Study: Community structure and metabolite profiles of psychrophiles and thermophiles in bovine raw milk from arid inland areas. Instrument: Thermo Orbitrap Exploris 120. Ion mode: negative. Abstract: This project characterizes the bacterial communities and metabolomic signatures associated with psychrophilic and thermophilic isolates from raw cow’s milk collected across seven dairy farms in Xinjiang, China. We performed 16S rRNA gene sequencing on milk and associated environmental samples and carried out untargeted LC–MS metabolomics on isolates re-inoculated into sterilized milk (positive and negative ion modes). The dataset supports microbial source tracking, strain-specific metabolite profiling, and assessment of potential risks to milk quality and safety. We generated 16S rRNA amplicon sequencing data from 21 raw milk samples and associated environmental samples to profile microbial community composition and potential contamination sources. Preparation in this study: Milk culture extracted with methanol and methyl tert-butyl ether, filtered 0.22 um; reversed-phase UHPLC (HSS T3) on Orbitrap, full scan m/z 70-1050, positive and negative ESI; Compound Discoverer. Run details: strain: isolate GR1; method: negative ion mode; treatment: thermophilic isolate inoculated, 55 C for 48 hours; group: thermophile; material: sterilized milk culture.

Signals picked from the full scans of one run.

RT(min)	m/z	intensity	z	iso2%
5.64	164.036	2.1e4	-	-
5.64	173.958	2.1e4	-	-
5.64	288.045	1.6e4	-	-
5.64	543.082	1.6e4	-	-
5.64	179.035	1.3e4	-	-
5.64	581.034	7.1e4	-	-
5.64	398.059	6.5e4	-	-
5.64	522.067	3.0e4	-	-
5.64	602.300	2.5e4	-	-
5.64	930.611	2.4e4	-	-
5.64	868.646	2.2e4	-	-
5.64	555.179	1.7e4	-	-
5.64	182.994	1.7e4	-	-
5.65	396.062	1.4e5	-	-
5.65	692.125	6.1e4	1	-
5.65	932.540	2.5e4	-	-
5.65	528.183	2.0e4	-	-
5.65	430.978	1.9e4	-	-
5.65	381.208	1.6e4	-	-
5.65	340.959	1.5e4	-	-
5.65	102.938	1.4e4	-	-
5.65	422.235	4.2e4	1	-
5.65	360.085	3.6e4	-	-
5.65	649.127	3.4e4	-	-
5.65	377.086	3.1e4	-	-
5.65	459.046	2.4e4	-	-
5.65	479.019	2.1e4	-	-
5.65	863.078	1.8e4	-	-
5.65	645.153	1.6e4	-	-
5.65	196.854	1.5e4	-	-
5.66	154.948	3.0e4	-	-
5.66	115.004	2.3e4	-	-
5.66	138.971	2.2e4	-	-
5.66	856.608	2.1e4	-	-
5.66	183.030	2.0e4	-	-
5.66	411.385	1.8e4	-	-
5.66	504.056	1.7e4	-	-
5.66	315.255	5.2e4	-	-
5.66	407.088	4.7e4	-	-
5.66	159.030	3.2e4	-	-
5.66	823.584	2.3e4	-	-
5.66	337.198	2.2e4	-	-
5.66	144.046	2.1e4	-	-
5.66	695.466	2.0e4	-	-
5.66	257.070	2.0e4	-	-
5.66	586.083	1.8e4	-	-
5.66	642.271	1.6e4	-	-
5.66	200.987	1.5e4	-	-
5.67	641.093	4.1e4	-	-
5.67	329.153	2.8e4	-	-
5.67	299.224	2.5e4	-	-
5.67	555.286	2.4e4	-	-
5.67	497.052	2.1e4	-	-
5.67	820.566	1.4e4	-	-
5.67	459.204	8.8e4	1	-
5.67	118.927	7.5e4	-	-
5.67	304.045	4.8e4	-	-
5.67	600.044	2.4e4	-	-
5.67	588.127	2.3e4	-	-
5.67	394.018	2.2e4	-	-
5.67	177.041	2.2e4	-	-
5.67	637.287	2.0e4	-	-
5.67	115.040	2.0e4	-	-
5.67	215.877	1.7e4	-	-
5.68	337.185	4.8e4	-	-
5.68	697.393	4.2e4	-	-
5.68	300.255	2.6e4	-	-
5.68	379.192	2.1e4	-	-
5.68	210.078	1.9e4	-	-
5.68	453.126	1.9e5	1	-
5.68	713.294	9.8e4	1	-
5.68	421.188	4.9e4	-	-
5.68	788.546	3.7e4	-	-
5.68	835.621	3.1e4	-	-
5.68	410.206	2.9e4	-	-
5.68	977.215	2.2e4	-	-
5.68	166.023	1.8e4	-	-
5.69	833.318	1.0e5	1	36
5.69	815.308	8.0e4	1	40
5.69	554.180	4.5e4	-	-
5.69	438.179	3.6e4	-	-
5.69	493.119	3.6e4	-	-
5.69	929.198	3.1e4	-	-
5.69	893.285	2.6e4	-	-
5.69	773.261	2.5e4	-	-
5.69	709.163	2.4e4	-	-
5.69	114.056	2.4e4	-	-
5.69	510.104	1.9e4	-	-
5.69	312.227	1.8e4	-	-
5.69	756.594	1.7e4	-	-
5.69	528.088	1.9e5	-	-
5.69	896.545	8.1e4	1	-
5.69	463.329	4.6e4	-	-
5.69	349.009	2.1e4	-	-
5.70	660.273	2.0e5	1	12
5.70	605.332	1.3e5	1	-
5.70	583.028	8.8e4	-	-
5.70	293.213	6.2e4	-	-
5.70	393.017	6.1e4	-	-
5.70	181.072	2.9e4	-	-
5.70	522.367	2.7e4	-	-
5.70	125.025	2.6e4	-	-
5.70	178.051	2.3e4	-	-
5.70	211.099	2.2e4	-	-
5.70	738.250	2.2e4	-	-
5.70	542.336	1.5e5	1	-
5.70	588.343	1.2e5	1	-
5.70	491.091	6.9e4	-	-
5.70	694.959	2.9e4	-	-
5.70	182.010	2.7e4	-	-
5.70	300.966	2.6e4	-	-
5.70	740.524	2.6e4	-	-
5.70	611.023	2.5e4	-	-
5.71	529.091	3.8e4	-	-
5.71	281.213	3.1e4	-	-
5.71	240.060	2.6e4	-	-
5.71	495.347	2.6e4	-	-
5.71	397.203	2.4e4	-	-
5.71	699.499	2.0e4	-	-
5.71	787.291	6.0e4	1	-
5.71	213.880	5.2e4	-	-
5.71	196.985	2.6e4	-	-
5.71	112.988	2.6e4	-	-
5.71	688.495	2.2e4	-	-
5.72	501.071	8.6e4	-	-
5.72	685.278	7.8e4	1	-
5.72	383.144	7.5e4	-	-
5.72	868.529	5.9e4	1	-
5.72	735.438	3.2e4	-	-
5.72	385.141	3.1e4	-	-
5.72	573.360	3.0e4	-	-
5.72	647.316	2.2e4	-	-
5.72	693.517	2.1e4	-	-
5.72	355.224	2.0e4	-	-
5.72	393.173	1.1e5	1	-
5.72	805.302	1.1e5	1	40
5.72	465.103	6.3e4	-	-
5.72	651.378	6.0e4	1	-
5.72	657.461	4.7e4	1	-
5.72	410.163	4.1e4	-	-
5.72	673.360	4.0e4	-	-
5.72	455.143	3.8e4	-	-
5.72	405.172	3.3e4	-	-
5.72	301.239	3.2e4	-	-
5.72	613.238	3.0e4	-	-
5.72	292.837	2.8e4	-	-
5.72	150.998	2.4e4	-	-
5.72	623.258	2.3e4	-	-
5.72	587.331	2.2e4	-	-
5.72	571.338	2.0e4	-	-
5.72	102.938	2.0e4	-	-
5.72	843.595	2.0e4	-	-
5.72	483.049	1.7e4	-	-
5.73	214.860	6.9e4	-	-
5.73	320.039	4.2e4	-	-
5.73	218.853	4.0e4	-	-
5.73	499.151	3.4e4	-	-
5.73	423.116	3.1e4	-	-
5.73	690.140	2.8e4	-	-
5.73	475.116	2.7e4	-	-
5.73	234.821	2.6e4	-	-
5.73	199.134	2.2e4	-	-
5.73	683.010	2.1e4	-	-
5.73	527.320	2.1e4	-	-
5.73	299.027	5.5e4	-	-
5.73	199.851	5.0e4	-	-
5.73	531.119	4.1e4	-	-
5.73	543.290	3.0e4	-	-
5.73	239.913	2.2e4	-	-
5.73	371.157	2.1e4	-	-
5.73	314.897	1.9e4	-	-
5.73	191.108	1.8e4	-	-
5.74	101.934	2.0e5	-	-
5.74	730.325	3.8e4	-	-
5.74	552.182	2.7e4	-	-
5.74	619.276	2.0e4	-	-
5.74	653.273	8.9e4	1	-
5.74	483.274	7.0e4	-	-
5.74	833.263	5.1e4	1	-
5.74	361.167	4.5e4	-	-
5.74	641.354	3.9e4	-	-
5.74	303.234	3.7e4	-	-
5.74	244.986	3.5e4	-	-
5.74	507.355	3.4e4	-	-
5.74	619.372	3.4e4	-	-
5.74	378.157	2.8e4	-	-
5.74	159.030	2.5e4	-	-
5.74	288.045	2.2e4	-	-
5.74	554.338	1.7e4	-	-
5.75	755.286	1.7e5	1	30
5.75	773.297	1.6e5	1	43
5.75	713.239	4.4e4	-	-
5.75	433.098	3.9e4	-	-
5.75	759.280	3.6e4	-	-
5.75	827.166	2.9e4	-	-
5.75	155.994	2.8e4	-	-
5.75	239.068	2.7e4	-	-
5.75	573.360	2.2e4	-	-
5.75	890.161	2.0e4	-	-
5.75	561.025	5.2e4	-	-
